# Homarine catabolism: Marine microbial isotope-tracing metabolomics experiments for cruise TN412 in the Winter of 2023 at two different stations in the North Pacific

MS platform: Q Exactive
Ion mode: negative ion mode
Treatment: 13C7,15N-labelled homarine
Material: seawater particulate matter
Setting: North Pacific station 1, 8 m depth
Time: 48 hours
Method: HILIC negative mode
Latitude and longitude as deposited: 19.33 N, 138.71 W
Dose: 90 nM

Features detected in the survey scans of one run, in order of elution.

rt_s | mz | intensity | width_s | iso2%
1435 | 87.008 | 1.1e5 | 34 | -
1435 | 568.813 | 1.1e5 | 9 | -
1435 | 79.029 | 1.0e5 | 9 | -
1435 | 515.832 | 1.0e5 | 11 | -
1435 | 177.078 | 1.0e5 | 19 | -
1435 | 193.073 | 9.0e4 | 23 | -
1435 | 153.030 | 8.8e4 | 14 | -
1435 | 128.034 | 8.1e4 | 9 | -
1435 | 167.057 | 6.7e4 | 10 | -
1435 | 203.057 | 6.2e4 | 11 | -
1435 | 190.062 | 5.2e4 | 19 | -
1435 | 159.030 | 5.1e4 | 18 | -
1435 | 209.068 | 4.5e4 | 12 | -
1435 | 228.089 | 3.9e4 | 6 | -
1435 | 135.038 | 3.7e4 | 10 | -
1435 | 135.067 | 3.6e4 | 6 | -
1435 | 77.013 | 2.9e4 | 5 | -
1436 | 156.041 | 7.5e4 | 10 | -
1436 | 149.054 | 6.3e4 | 8 | -
1436 | 186.078 | 5.4e4 | 16 | -
1436 | 112.998 | 4.2e4 | 23 | -
1436 | 124.039 | 4.0e4 | 8 | -
1436 | 212.132 | 3.5e4 | 30 | -
1436 | 121.003 | 3.2e4 | 10 | -
1436 | 108.039 | 2.9e4 | 10 | -
1437 | 61.017 | 1.6e5 | 3 | -
1437 | 134.985 | 8.2e4 | 8 | -
1437 | 96.056 | 7.8e4 | 16 | -
1437 | 122.024 | 7.5e4 | 11 | -
1437 | 139.014 | 6.1e4 | 17 | -
1437 | 123.030 | 5.9e4 | 12 | -
1437 | 219.088 | 5.7e4 | 14 | -
1437 | 108.027 | 4.8e4 | 7 | -
1437 | 141.066 | 4.2e4 | 8 | -
1438 | 146.072 | 6.4e4 | 17 | -
1438 | 167.046 | 5.1e4 | 12 | -
1438 | 92.013 | 4.8e4 | 12 | -
1439 | 140.965 | 2.5e5 | 7 | -
1439 | 101.023 | 1.2e5 | 48 | -
1439 | 177.041 | 6.5e4 | 18 | -
1439 | 102.055 | 5.6e4 | 37 | -
1439 | 182.955 | 5.1e4 | 33 | -
1439 | 156.942 | 1.9e5 | 21 | -
1439 | 61.036 | 1.0e5 | 15 | -
1439 | 184.007 | 1.0e5 | 23 | -
1439 | 143.045 | 8.2e4 | 15 | -
1440 | 214.081 | 1.5e5 | 20 | -
1440 | 205.073 | 1.3e5 | 4 | -
1440 | 127.014 | 9.3e4 | 8 | -
1440 | 88.003 | 6.2e4 | 11 | -
1442 | 157.051 | 1.4e5 | 15 | -
1442 | 178.062 | 1.3e5 | 20 | -
1442 | 155.045 | 1.0e5 | 14 | -
1443 | 146.035 | 1.9e5 | 17 | -
1443 | 151.051 | 1.6e5 | 20 | -
1443 | 168.041 | 1.1e5 | 16 | -
1443 | 61.027 | 1.1e5 | 7 | -
1443 | 182.057 | 9.1e4 | 6 | -
1443 | 394.852 | 7.9e4 | 6 | -
1444 | 120.019 | 1.9e5 | 20 | -
1444 | 92.049 | 1.8e5 | 16 | -
1444 | 141.030 | 1.7e5 | 20 | -
1444 | 85.040 | 1.4e5 | 9 | -
1444 | 141.001 | 1.3e5 | 11 | -
1444 | 262.908 | 1.3e5 | 7 | -
1444 | 104.024 | 1.3e5 | 9 | -
1445 | 61.017 | 2.1e5 | 9 | -
1445 | 133.051 | 2.0e5 | 26 | -
1445 | 202.073 | 1.6e5 | 6 | -
1445 | 137.054 | 1.3e5 | 8 | -
1445 | 89.013 | 1.3e5 | 19 | -
1445 | 108.056 | 1.2e5 | 8 | -
1446 | 143.107 | 3.1e5 | 35 | -
1446 | 91.021 | 2.4e5 | 120 | -
1446 | 344.878 | 2.1e5 | 10 | -
1446 | 378.874 | 1.7e5 | 6 | -
1446 | 179.057 | 1.4e5 | 23 | -
1446 | 222.915 | 1.3e5 | 15 | -
1446 | 102.019 | 1.2e5 | 8 | -
1447 | 116.024 | 2.0e5 | 11 | -
1447 | 112.039 | 1.8e5 | 10 | -
1447 | 397.860 | 1.7e5 | 8 | -
1448 | 168.972 | 2.0e5 | 6 | -
1449 | 123.055 | 3.0e5 | 21 | -
1449 | 418.867 | 2.1e5 | 11 | -
1449 | 115.039 | 2.1e5 | 18 | -
1449 | 185.971 | 1.8e5 | 12 | -
1450 | 69.016 | 1.6e5 | 11 | -
1451 | 100.003 | 1.5e5 | 16 | -
1452 | 110.043 | 1.8e5 | 17 | -
1452 | 214.080 | 1.8e5 | 36 | -
1452 | 101.023 | 1.4e5 | 5 | -
1453 | 61.115 | 2.8e5 | 27 | -
1453 | 102.989 | 2.8e5 | 9 | -
1453 | 717.448 | 2.1e5 | 5 | -
1454 | 789.780 | 1.8e5 | 8 | -
1454 | 135.055 | 1.4e5 | 6 | -
1457 | 315.902 | 2.7e5 | 11 | -
1457 | 343.897 | 2.0e5 | 22 | -
1458 | 154.061 | 3.1e5 | 15 | -
1458 | 120.019 | 2.9e5 | 11 | -
1458 | 84.019 | 2.5e5 | 13 | -
1458 | 133.051 | 2.5e5 | 8 | -
1458 | 101.035 | 2.0e5 | 10 | -
1460 | 91.021 | 2.9e5 | 10 | -
1460 | 61.017 | 2.8e5 | 7 | -
1460 | 213.073 | 2.7e5 | 33 | -
1460 | 139.993 | 2.5e5 | 5 | -
1460 | 124.971 | 2.4e5 | 44 | -
1460 | 515.832 | 2.9e5 | 6 | -
1460 | 675.301 | 2.2e5 | 6 | -
1460 | 84.027 | 1.9e5 | 7 | -
1462 | 135.030 | 2.6e5 | 13 | -
1463 | 162.067 | 2.7e5 | 15 | -
1463 | 102.019 | 2.1e5 | 5 | -
1464 | 789.780 | 3.1e5 | 13 | -
1465 | 121.029 | 2.6e5 | 15 | -
1466 | 878.210 | 3.0e5 | 25 | -
1468 | 81.990 | 1.7e5 | 8 | -
1468 | 314.918 | 1.6e5 | 12 | -
1469 | 538.335 | 2.8e5 | 6 | -
1469 | 803.404 | 3.0e5 | 7 | -
1469 | 73.028 | 2.9e5 | 7 | -
1469 | 128.980 | 2.6e5 | 14 | -
1470 | 191.057 | 3.0e5 | 9 | -
1470 | 661.785 | 2.3e5 | 7 | -
1471 | 895.369 | 2.7e5 | 7 | -
1471 | 245.959 | 2.6e5 | 13 | -
1471 | 61.017 | 2.5e5 | 16 | -
1474 | 185.971 | 2.0e5 | 11 | -
1475 | 123.880 | 1.4e5 | 6 | -
1478 | 515.832 | 1.9e5 | 8 | -
1479 | 135.019 | 1.6e5 | 8 | -
1479 | 344.878 | 1.3e5 | 8 | -
1481 | 312.903 | 2.1e5 | 10 | -
1481 | 250.921 | 2.0e5 | 12 | -
1481 | 115.039 | 1.9e5 | 21 | -
1483 | 328.880 | 1.4e5 | 10 | -
1483 | 283.906 | 1.2e5 | 6 | -
1484 | 352.895 | 1.3e5 | 10 | -
1484 | 61.027 | 1.0e5 | 9 | -
1484 | 71.013 | 1.0e5 | 7 | -
1484 | 266.929 | 9.9e4 | 8 | -
1486 | 112.039 | 3.1e5 | 18 | -
1486 | 97.003 | 2.9e5 | 16 | -
1486 | 154.061 | 2.8e5 | 16 | -
1486 | 89.013 | 2.6e5 | 14 | -
1486 | 137.046 | 2.4e5 | 18 | -
1486 | 112.003 | 2.3e5 | 5 | -
1486 | 171.067 | 2.1e5 | 19 | -
1486 | 92.032 | 1.2e5 | 8 | -
1486 | 168.961 | 9.5e4 | 10 | -
1486 | 182.955 | 8.8e4 | 9 | -
1486 | 146.985 | 8.0e4 | 10 | -
1486 | 90.990 | 6.5e4 | 10 | -
1487 | 101.035 | 2.6e5 | 15 | -
1487 | 87.019 | 1.8e5 | 23 | -
1487 | 115.050 | 1.6e5 | 20 | -
1487 | 124.014 | 1.5e5 | 16 | -
1487 | 124.039 | 9.1e4 | 17 | -
1487 | 164.082 | 7.6e4 | 9 | -
1487 | 200.957 | 7.3e4 | 11 | -
1487 | 80.000 | 6.2e4 | 13 | -
1488 | 87.008 | 2.9e5 | 15 | -
1488 | 129.030 | 2.5e5 | 15 | -
1488 | 85.040 | 2.4e5 | 15 | -
1488 | 123.030 | 1.6e5 | 11 | -
1488 | 88.003 | 1.3e5 | 20 | -
1488 | 136.014 | 1.3e5 | 15 | -
1488 | 226.883 | 6.1e4 | 13 | -
1488 | 118.013 | 4.8e4 | 6 | -
1489 | 135.019 | 2.9e5 | 11 | -
1489 | 100.039 | 2.8e5 | 15 | -
1489 | 102.019 | 2.4e5 | 19 | -
1489 | 128.034 | 2.2e5 | 16 | -
1489 | 116.034 | 1.9e5 | 13 | -
1489 | 117.020 | 1.8e5 | 8 | -
1489 | 122.024 | 1.4e5 | 17 | -
1489 | 164.057 | 7.7e4 | 10 | -
1489 | 206.068 | 7.1e4 | 11 | -
1489 | 165.066 | 6.6e4 | 11 | -
1489 | 84.021 | 6.2e4 | 12 | -
1489 | 120.032 | 6.1e4 | 7 | -
1489 | 203.093 | 5.7e4 | 5 | -
1489 | 163.026 | 4.5e4 | 8 | -
1490 | 157.051 | 2.5e5 | 16 | -
1490 | 222.915 | 1.3e5 | 13 | -
1490 | 138.019 | 1.3e5 | 20 | -
1490 | 88.039 | 9.4e4 | 12 | -
1490 | 143.035 | 7.8e4 | 13 | -
1490 | 164.065 | 5.8e4 | 8 | -
1490 | 102.055 | 1.0e5 | 14 | -
1491 | 71.013 | 1.8e5 | 12 | -
1491 | 375.869 | 9.9e4 | 6 | -
1491 | 61.036 | 9.7e4 | 8 | -
1491 | 109.015 | 9.2e4 | 10 | -
1491 | 112.998 | 8.1e4 | 13 | -
1492 | 408.855 | 1.7e5 | 6 | -
1492 | 355.873 | 1.5e5 | 6 | -
1492 | 99.008 | 5.4e4 | 9 | -
1492 | 85.999 | 4.9e4 | 4 | -
1493 | 416.842 | 2.9e5 | 9 | -
1493 | 350.871 | 2.9e5 | 8 | -
1493 | 456.835 | 1.5e5 | 7 | -
1493 | 522.807 | 7.8e4 | 9 | -
1494 | 112.014 | 9.4e4 | 15 | -
1494 | 122.071 | 5.4e4 | 8 | -
1495 | 79.029 | 1.9e5 | 18 | -
1495 | 117.020 | 1.2e5 | 9 | -
1495 | 103.014 | 4.0e4 | 7 | -
1496 | 107.037 | 6.4e4 | 9 | -
1497 | 73.028 | 1.9e5 | 21 | -
